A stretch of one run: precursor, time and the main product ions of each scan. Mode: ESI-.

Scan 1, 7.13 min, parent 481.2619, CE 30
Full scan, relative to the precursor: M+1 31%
98.9389|34  100.9334|1000

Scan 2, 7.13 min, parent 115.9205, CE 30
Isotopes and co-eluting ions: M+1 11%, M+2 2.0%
99.9256|26  115.9204|1000

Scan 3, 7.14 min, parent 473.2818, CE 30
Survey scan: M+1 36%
60.9651|7  80.9985|6
120.8989|9  429.3364|28
473.2813|1000

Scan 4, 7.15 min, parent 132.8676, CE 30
100.9334|221  115.9204|1000
132.8676|159

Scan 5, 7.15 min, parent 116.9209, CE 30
99.9257|1000

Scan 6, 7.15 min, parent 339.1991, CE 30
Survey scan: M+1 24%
68.0159|8  72.9181|7
75.0086|9  163.1123|16
163.1477|6  176.7946|7
271.2283|8  339.1983|1000

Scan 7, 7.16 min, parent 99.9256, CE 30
83.9313|22  99.9256|1000

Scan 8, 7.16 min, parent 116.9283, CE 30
99.9256|15  116.9285|1000

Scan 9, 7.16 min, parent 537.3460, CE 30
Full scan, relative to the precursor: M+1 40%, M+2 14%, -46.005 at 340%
100.9336|83  144.9246|44
237.2224|108  238.2277|39
254.2488|36  280.2646|135
281.2673|38  348.3019|35
433.2619|1000  434.2646|70
457.4162|31  506.4875|31

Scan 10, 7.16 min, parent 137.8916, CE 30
57.0074|6  137.8914|1000

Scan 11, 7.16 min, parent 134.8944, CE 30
134.8676|28  134.8943|1000
134.9215|7

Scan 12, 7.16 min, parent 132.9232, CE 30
100.9334|224  115.9205|1000
116.9205|31  132.9231|394

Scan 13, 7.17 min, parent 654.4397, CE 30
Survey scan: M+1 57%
100.9334|33  116.9282|1000
267.2323|37  355.3206|85
398.3623|59  410.3630|53
608.5605|36

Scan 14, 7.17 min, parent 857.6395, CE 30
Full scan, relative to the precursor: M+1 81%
164.0713|187  428.3159|1000
429.3187|65

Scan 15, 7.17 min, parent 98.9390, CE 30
97.9312|12  98.9079|8
98.9389|1000

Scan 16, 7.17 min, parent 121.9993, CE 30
41.9985|1000  67.7940|38
121.9995|589

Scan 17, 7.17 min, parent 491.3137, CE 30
433.2613|1000  434.2635|36

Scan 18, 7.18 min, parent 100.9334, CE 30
99.9254|10  100.9334|1000

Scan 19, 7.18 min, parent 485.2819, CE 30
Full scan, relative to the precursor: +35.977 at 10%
53.9212|42  100.9335|116
101.9334|68  102.9312|70
132.8604|7  164.0709|9
174.9072|9  428.3151|31
485.2815|1000

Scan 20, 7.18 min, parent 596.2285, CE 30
100.9334|1000  101.9334|30
144.9232|827  511.2393|137
528.2429|51

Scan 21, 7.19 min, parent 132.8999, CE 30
100.9334|219  115.9204|1000
132.9001|356

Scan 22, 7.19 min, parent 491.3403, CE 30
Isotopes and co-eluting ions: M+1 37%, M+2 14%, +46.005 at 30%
433.2613|1000  434.2636|53

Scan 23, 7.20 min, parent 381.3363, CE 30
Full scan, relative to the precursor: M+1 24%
335.3311|119  381.3357|1000

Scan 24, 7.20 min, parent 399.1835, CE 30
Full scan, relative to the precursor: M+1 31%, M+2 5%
100.9334|1000

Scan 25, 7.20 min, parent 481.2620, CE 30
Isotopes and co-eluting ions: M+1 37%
98.9389|56  100.9334|1000
409.3090|46

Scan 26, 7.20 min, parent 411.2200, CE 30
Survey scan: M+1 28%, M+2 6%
84.9387|52  99.9259|26
100.9333|77  116.9283|317
349.2193|38  367.2300|101
393.2117|28  411.2196|1000

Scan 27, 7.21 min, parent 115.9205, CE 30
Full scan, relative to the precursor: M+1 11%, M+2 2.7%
99.9256|27  115.9204|1000

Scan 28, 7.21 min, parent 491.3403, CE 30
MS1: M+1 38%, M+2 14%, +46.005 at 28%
434.2642|201  435.2616|1000

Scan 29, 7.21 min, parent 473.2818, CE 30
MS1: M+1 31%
52.5877|36  321.0636|7
473.2819|1000

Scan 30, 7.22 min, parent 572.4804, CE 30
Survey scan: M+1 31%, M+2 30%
80.9651|1000  112.9369|481
116.9287|370  510.3060|319

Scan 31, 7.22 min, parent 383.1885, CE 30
116.9284|124  336.3348|147
337.3468|1000  383.1884|379

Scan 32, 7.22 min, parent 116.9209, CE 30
99.9256|1000

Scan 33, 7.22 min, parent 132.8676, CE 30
100.9334|214  115.9204|1000
132.8676|210

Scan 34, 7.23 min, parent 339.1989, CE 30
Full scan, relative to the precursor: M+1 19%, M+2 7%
76.0338|8  163.1120|13
266.7345|8  271.2272|13
339.1982|1000

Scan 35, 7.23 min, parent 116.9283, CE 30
99.9257|14  116.9284|1000

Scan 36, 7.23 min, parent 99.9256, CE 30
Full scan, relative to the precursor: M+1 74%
83.9317|20  99.9256|1000

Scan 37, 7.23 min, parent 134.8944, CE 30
134.8657|43  134.8943|1000
134.9215|8

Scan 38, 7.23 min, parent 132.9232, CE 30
100.9334|225  115.9204|1000
132.9230|432

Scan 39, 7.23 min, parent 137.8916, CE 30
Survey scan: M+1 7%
40.9594|7  65.9980|7
137.8914|1000

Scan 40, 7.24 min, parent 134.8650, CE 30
134.8670|42  134.8943|1000
134.9214|8

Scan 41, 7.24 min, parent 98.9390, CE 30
97.9312|9  98.9076|12
98.9389|1000

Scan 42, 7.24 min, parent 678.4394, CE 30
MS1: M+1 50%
116.9283|1000

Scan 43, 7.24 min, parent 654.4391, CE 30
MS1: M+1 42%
116.9283|1000  236.9252|32
267.2325|52  355.3209|136
398.3638|101  410.3601|63
608.5544|47

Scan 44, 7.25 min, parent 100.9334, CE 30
99.9257|11  100.9333|1000

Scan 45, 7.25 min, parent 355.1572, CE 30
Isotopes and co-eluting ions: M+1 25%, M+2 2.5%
84.9385|82  99.9256|28
100.9334|101  116.9283|411
293.1572|60  309.3153|40
311.1678|179  337.1461|30
355.1570|1000

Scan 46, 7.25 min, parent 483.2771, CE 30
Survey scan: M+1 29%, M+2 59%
100.9334|1000  101.9336|33
255.2325|98  483.2764|91

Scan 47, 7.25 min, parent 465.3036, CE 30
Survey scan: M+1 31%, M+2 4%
96.9599|79  465.3028|1000

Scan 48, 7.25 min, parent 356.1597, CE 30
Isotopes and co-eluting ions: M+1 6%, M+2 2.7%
84.9385|64  85.9386|29
99.9255|21  100.9333|64
101.9336|44  116.9283|296
117.9284|155  294.1591|58
309.3150|44  310.3201|12
311.1667|20  312.1699|197
338.1504|29  356.1592|1000

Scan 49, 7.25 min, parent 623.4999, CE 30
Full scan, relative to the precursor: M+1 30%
100.9338|159  116.9281|264
152.9957|322  227.0323|144
229.1962|120  283.2422|378
327.2316|1000  328.2390|164
334.2775|100  378.8117|102
381.3120|283  555.2728|641
556.2729|178  578.5212|167

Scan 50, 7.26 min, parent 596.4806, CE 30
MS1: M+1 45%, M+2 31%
73.9380|850  152.9954|764
338.1578|1000  340.1551|931
550.4877|792

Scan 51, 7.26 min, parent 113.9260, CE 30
44.9981|32  46.0015|17
97.9312|32  113.9260|1000

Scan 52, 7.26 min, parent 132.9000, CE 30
100.9333|223  115.9204|1000
132.9002|189

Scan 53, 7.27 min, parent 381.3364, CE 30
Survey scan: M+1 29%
335.3312|121  381.3357|1000

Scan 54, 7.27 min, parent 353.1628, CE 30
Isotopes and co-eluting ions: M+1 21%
82.9441|81  97.9312|38
98.9390|94  114.9338|406
217.9789|27  223.1333|15
291.1625|59  309.1733|164
335.1526|27  353.1628|1000

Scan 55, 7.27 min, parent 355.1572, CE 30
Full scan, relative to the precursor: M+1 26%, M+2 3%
84.9386|258  85.9387|180
86.9370|163  100.9335|261
101.9334|183  102.9313|253
116.9283|931  117.9285|879
118.9257|1000  295.1594|355
311.1665|100  312.1695|162
313.1699|981  339.1485|193

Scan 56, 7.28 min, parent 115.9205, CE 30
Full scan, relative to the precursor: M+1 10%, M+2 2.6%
99.9256|28  115.9204|1000

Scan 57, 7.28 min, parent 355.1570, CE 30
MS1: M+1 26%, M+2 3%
84.9385|205  85.9387|217
86.9369|221  99.9255|87
100.9335|250  101.9335|211
102.9315|279  116.9283|931
117.9284|894  118.9257|942
295.1588|331  312.1697|221
313.1695|1000  339.1491|189

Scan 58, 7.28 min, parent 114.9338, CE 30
71.0137|6  97.9310|21
99.9257|84  114.9339|1000

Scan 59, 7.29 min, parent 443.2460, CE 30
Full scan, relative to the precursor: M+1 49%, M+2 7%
100.9334|1000  116.9284|46
387.1767|32  398.1693|46

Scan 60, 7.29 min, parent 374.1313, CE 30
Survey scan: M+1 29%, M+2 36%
99.9260|72  103.9125|259
118.8994|100  119.9074|120
135.9022|136  294.1668|29
338.1545|638  374.1310|1000

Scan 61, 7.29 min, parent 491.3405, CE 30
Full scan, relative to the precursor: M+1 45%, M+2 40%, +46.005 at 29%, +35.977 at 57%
433.2620|1000  434.2637|58

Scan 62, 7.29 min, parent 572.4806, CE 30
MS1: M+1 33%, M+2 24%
80.9651|1000  112.9371|576
116.9281|90  135.0448|116
185.0275|111  202.9279|120
447.3472|141  491.3175|163
493.3366|120  526.4826|99

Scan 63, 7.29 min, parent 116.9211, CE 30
99.9257|1000

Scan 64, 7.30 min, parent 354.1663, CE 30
84.9385|211  99.9255|70
100.9334|248  114.9338|95
116.9282|1000  293.1572|134
310.1767|38  311.1675|451
337.1466|76  354.1661|225

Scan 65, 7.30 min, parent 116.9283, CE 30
99.9257|16  116.9283|1000

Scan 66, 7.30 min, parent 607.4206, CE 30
237.2217|286  263.2376|227
278.2485|161  279.2291|136
304.2638|1000  305.2672|349
320.2588|166  528.4786|157
529.4809|115  530.4928|220
531.4966|192  560.5038|911
561.5072|990  607.4208|512

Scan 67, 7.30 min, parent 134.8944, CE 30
117.9178|13  134.8943|1000

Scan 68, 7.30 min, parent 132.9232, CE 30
100.9334|220  115.9204|1000
132.9231|422

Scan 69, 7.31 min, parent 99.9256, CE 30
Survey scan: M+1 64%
83.9310|26  99.9256|1000

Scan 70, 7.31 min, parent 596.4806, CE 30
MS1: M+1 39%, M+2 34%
148.1224|54  152.9959|213
241.0108|129  254.2472|74
267.2318|71  283.2633|349
296.2586|114  298.2725|67
310.2758|87  315.0473|146
552.4966|1000

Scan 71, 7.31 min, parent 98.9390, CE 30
97.9310|9  98.9389|1000

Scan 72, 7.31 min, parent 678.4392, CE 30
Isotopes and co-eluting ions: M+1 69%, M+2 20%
116.9282|1000

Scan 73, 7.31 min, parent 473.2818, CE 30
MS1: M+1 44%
267.1151|7  311.2017|5
429.3353|5  473.2820|1000

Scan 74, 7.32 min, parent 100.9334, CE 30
99.9256|11  100.9334|1000

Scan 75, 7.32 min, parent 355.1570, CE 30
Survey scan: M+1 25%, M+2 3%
84.9386|242  85.9387|242
86.9370|250  100.9335|235
101.9335|206  102.9315|271
116.9283|833  117.9284|937
118.9256|930  295.1591|336
311.1662|96  312.1698|171
313.1698|1000  339.1479|179

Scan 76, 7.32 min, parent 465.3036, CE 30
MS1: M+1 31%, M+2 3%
96.9599|76  465.3029|1000

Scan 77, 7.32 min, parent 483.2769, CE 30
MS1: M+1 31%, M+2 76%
100.9334|1000  152.9957|36
255.2325|411  483.2762|198

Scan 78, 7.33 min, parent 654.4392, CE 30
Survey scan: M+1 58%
116.9283|1000  152.9962|37
236.9270|30  267.2322|57
354.3373|36  355.3200|147
398.3630|94  410.3636|84
608.5580|48

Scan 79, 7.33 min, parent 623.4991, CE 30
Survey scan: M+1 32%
100.9333|167  152.9960|462
178.8845|143  196.8945|170
227.0328|125  283.2427|420
327.2311|1000  328.2343|140
339.3256|155  381.3115|351
520.1923|141  544.2124|134
555.2681|555  574.7006|124

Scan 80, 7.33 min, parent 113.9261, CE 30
44.9981|16  46.0015|6
97.9313|37  113.9260|1000

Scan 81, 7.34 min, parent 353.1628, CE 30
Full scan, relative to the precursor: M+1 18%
82.9441|84  97.9312|32
98.9390|101  114.9339|433
192.8999|32  217.9796|22
219.8778|26  291.1628|73
309.1732|183  335.1555|25
353.1628|1000

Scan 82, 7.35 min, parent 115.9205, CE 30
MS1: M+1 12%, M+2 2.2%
99.9256|28  115.9204|1000

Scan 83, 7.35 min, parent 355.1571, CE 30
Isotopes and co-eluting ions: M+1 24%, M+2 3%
84.9386|305  85.9389|209
86.9369|226  100.9335|298
101.9335|259  102.9322|255
116.9282|986  117.9283|783
118.9256|1000  199.8512|206
267.7867|254  295.1591|232
313.1692|996  339.1472|228

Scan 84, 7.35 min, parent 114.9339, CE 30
71.0136|7  97.9312|17
99.9256|122  114.9338|1000

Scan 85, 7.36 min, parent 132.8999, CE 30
100.9334|222  115.9205|1000
116.9205|38  132.9007|111

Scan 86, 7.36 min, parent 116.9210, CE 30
99.9257|1000

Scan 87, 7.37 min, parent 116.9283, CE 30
99.9255|15  116.9284|1000

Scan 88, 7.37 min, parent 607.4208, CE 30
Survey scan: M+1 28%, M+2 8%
102.9337|265  146.9228|747
192.9288|153  237.2228|246
263.2371|209  278.2487|163
304.2639|972  305.2660|465
421.1165|215  530.4955|174
531.4992|149  560.5059|1000
561.5063|885  607.4156|347

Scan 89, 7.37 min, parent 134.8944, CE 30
102.9311|9  117.9181|45
134.8943|1000

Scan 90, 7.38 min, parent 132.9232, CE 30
100.9334|227  115.9204|1000
132.9232|417

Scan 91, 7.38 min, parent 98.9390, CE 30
97.9313|10  98.9080|9
98.9389|1000  99.0087|6

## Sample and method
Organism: Mus musculus
Acquired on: Thermo Orbitrap Exploris 120
Time: 8 weeks
Material: ileal contents
Dose: 24 mg/kg
Extract: 80% methanol-water
Strain: C57BL/6J
Treatment: sodium fluoride (gavage)
Project: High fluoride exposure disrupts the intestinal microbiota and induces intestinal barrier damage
